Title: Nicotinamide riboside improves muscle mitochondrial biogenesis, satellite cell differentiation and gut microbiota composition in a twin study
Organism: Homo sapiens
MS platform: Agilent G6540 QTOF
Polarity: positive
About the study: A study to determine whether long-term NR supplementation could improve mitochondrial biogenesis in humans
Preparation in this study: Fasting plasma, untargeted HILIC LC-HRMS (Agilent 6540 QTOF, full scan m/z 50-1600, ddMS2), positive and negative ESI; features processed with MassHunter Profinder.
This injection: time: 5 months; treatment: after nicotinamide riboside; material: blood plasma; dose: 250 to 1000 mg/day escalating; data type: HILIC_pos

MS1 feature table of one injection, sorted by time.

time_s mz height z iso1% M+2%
301 283.175 4.1e2 - - -
301 142.097 9.5e2 - - -
301 109.075 6.2e2 - - -
302 280.987 2.2e3 - - -
302 496.420 1.2e3 - - -
302 382.379 8.3e2 - - -
302 370.956 5.0e2 - - -
302 215.131 4.0e2 - - -
302 702.536 3.9e2 - - -
302 259.006 1.9e3 - - -
302 270.958 1.4e3 - - -
302 234.982 8.8e2 - - -
302 644.493 4.6e2 - - -
302 425.362 3.9e2 - - -
303 783.029 2.3e3 - - -
303 761.049 2.2e3 - - -
303 593.020 2.1e3 - - -
303 178.086 2.0e3 - - -
303 104.071 1.4e3 - - -
303 460.968 7.6e2 - - -
303 538.985 6.1e2 - - -
303 339.344 4.4e2 - - -
303 244.190 4.1e2 - - -
304 241.155 1.4e3 - - -
304 226.158 1.3e3 - - -
304 348.975 1.1e3 - - -
304 439.381 9.3e2 - - -
304 364.341 9.2e2 - - -
304 284.295 1.1e3 - - -
304 193.142 8.1e2 - - -
304 628.498 6.3e2 - - -
304 237.233 6.0e2 - - -
304 114.055 5.8e2 - - -
304 170.128 4.6e2 - - -
304 157.171 4.3e2 - - -
304 312.326 4.1e2 - - -
305 338.342 1.8e3 - - -
305 158.068 1.0e3 - - -
305 391.203 8.2e2 - - -
305 707.489 6.9e2 - - -
305 615.489 4.4e2 - - -
305 180.050 2.1e3 - - -
305 424.363 1.4e3 - - -
305 308.296 6.4e2 - - -
305 384.349 5.0e2 - - -
306 663.454 8.2e2 - - -
306 308.294 7.0e2 - - -
306 195.187 4.6e2 - - -
307 140.069 1.6e3 - - -
307 212.146 9.4e2 - - -
307 360.325 7.9e2 - - -
307 224.094 4.7e2 - - -
307 408.179 4.0e2 - - -
307 243.288 7.7e2 - - -
307 386.127 5.7e2 - - -
308 148.097 1.9e3 - - -
308 216.923 1.3e3 - - -
308 55.054 6.8e2 - - -
308 284.909 6.7e2 - - -
308 401.132 3.9e2 - - -
308 228.022 2.0e3 - - -
308 433.055 1.8e3 - - -
308 217.994 1.7e3 - - -
308 294.940 1.4e3 - - -
308 60.080 1.1e3 - - -
308 103.039 1.1e3 - - -
308 778.517 6.3e2 1 57 -
308 431.984 5.2e2 - - -
308 528.195 5.1e2 - - -
308 286.908 4.6e2 - - -
309 80.948 1.6e3 - - -
309 362.927 7.2e2 - - -
309 599.234 5.6e2 - - -
309 679.513 4.1e2 - - -
309 472.170 3.9e2 - - -
310 430.162 2.2e3 1 23 -
310 359.124 1.4e3 1 32 -
310 154.027 1.4e3 - - -
310 501.199 8.4e2 - - -
310 156.111 6.1e2 - - -
310 416.147 4.4e2 - - -
310 489.942 4.1e2 - - -
310 923.010 5.0e2 - - -
311 119.016 8.6e2 - - -
311 209.138 4.7e2 - - -
311 384.349 4.7e2 - - -
312 151.096 2.0e3 - - -
312 244.191 4.7e2 - - -
312 309.226 4.6e2 - - -
312 281.197 4.2e2 - - -
312 168.123 1.1e3 - - -
312 295.209 6.0e2 - - -
312 251.184 5.6e2 - - -
312 89.060 4.6e2 - - -
312 156.948 4.2e2 - - -
312 196.148 4.1e2 - - -
313 408.368 1.2e3 - - -
313 382.378 1.1e3 - - -
313 312.327 5.6e2 - - -
313 707.489 5.1e2 - - -
313 208.132 4.9e2 - - -
313 219.081 4.7e2 - - -
313 131.082 4.0e2 - - -
313 212.144 7.5e2 - - -
313 339.347 6.0e2 - - -
313 114.055 4.2e2 - - -
314 130.086 2.0e3 - - -
314 453.398 5.9e2 - - -
314 145.097 5.2e2 - - -
314 628.499 5.1e2 - - -
314 272.232 4.8e2 - - -
314 378.321 4.4e2 - - -
314 708.499 3.8e2 - - -
314 171.148 3.8e2 - - -
315 438.379 2.3e3 - - -
315 173.078 1.2e3 - - -
315 377.327 6.9e2 - - -
315 228.199 6.3e2 - - -
315 384.343 5.4e2 - - -
315 336.311 4.7e2 - - -
315 245.160 1.4e3 - - -
315 450.317 6.0e2 - - -
315 225.128 5.2e2 - - -
316 435.322 6.2e2 - - -
316 158.091 4.9e2 - - -
316 217.106 4.6e2 - - -
316 497.426 4.3e2 - - -
317 540.447 1.0e3 - - -
317 90.935 4.4e2 - - -
317 209.139 4.3e2 - - -
318 483.408 6.9e2 - - -
318 155.117 4.1e2 - - -
318 362.330 3.9e2 - - -
318 212.174 6.2e2 - - -
318 322.285 5.4e2 - - -
318 114.091 5.1e2 - - -
319 425.366 5.2e2 - - -
319 361.126 4.2e2 - - -
319 105.042 1.2e3 - - -
319 376.310 7.0e2 - - -
319 528.197 6.2e2 - - -
319 109.076 6.0e2 - - -
319 256.176 5.2e2 - - -
319 474.186 5.0e2 - - -
319 156.948 4.3e2 - - -
320 123.045 1.8e3 - - -
320 416.147 1.5e3 1 34 -
320 147.045 1.3e3 - - -
320 599.234 7.9e2 - - -
320 250.178 7.7e2 - - -
320 119.048 6.9e2 - - -
320 294.033 6.5e2 - - -
320 502.200 5.6e2 - - -
320 686.440 5.3e2 - - -
320 701.407 4.0e2 - - -
320 670.270 3.8e2 - - -
320 211.141 3.8e2 - - -
321 359.124 1.7e3 - - -
321 79.989 7.4e2 - - -
321 362.019 6.8e2 - - -
321 376.302 6.6e2 - - -
321 199.126 5.5e2 - - -
321 208.136 5.1e2 - - -
321 196.126 5.1e2 - - -
321 391.345 4.3e2 - - -
321 432.125 4.2e2 - - -
321 406.329 9.7e2 - - -
321 281.197 5.4e2 - - -
322 132.102 1.3e3 - - -
322 141.068 4.7e2 - - -
322 330.099 4.6e2 - - -
323 266.221 4.5e2 - - -
323 557.445 3.9e2 - - -
323 178.124 3.8e2 - - -
323 198.127 2.3e3 - - -
323 220.031 1.5e3 - - -
323 157.097 1.0e3 - - -
323 239.149 9.8e2 - - -
323 211.069 8.9e2 - - -
323 244.078 4.5e2 - - -
323 237.234 4.2e2 - - -
323 316.323 4.1e2 - - -
324 339.344 7.3e2 - - -
324 658.510 6.8e2 - - -
324 199.100 6.2e2 - - -
324 224.095 5.4e2 - - -
324 288.088 5.0e2 - - -
324 130.159 2.1e3 - - -
324 143.082 6.7e2 - - -
324 145.101 6.2e2 - - -
324 390.104 5.3e2 - - -
324 407.074 5.1e2 - - -
324 513.418 5.0e2 - - -
324 157.134 4.2e2 - - -
325 240.095 1.8e3 - - -
325 289.070 5.6e2 - - -
325 172.107 5.1e2 - - -
325 266.226 4.3e2 - - -
325 156.112 3.9e2 - - -
326 685.435 9.7e2 - - -
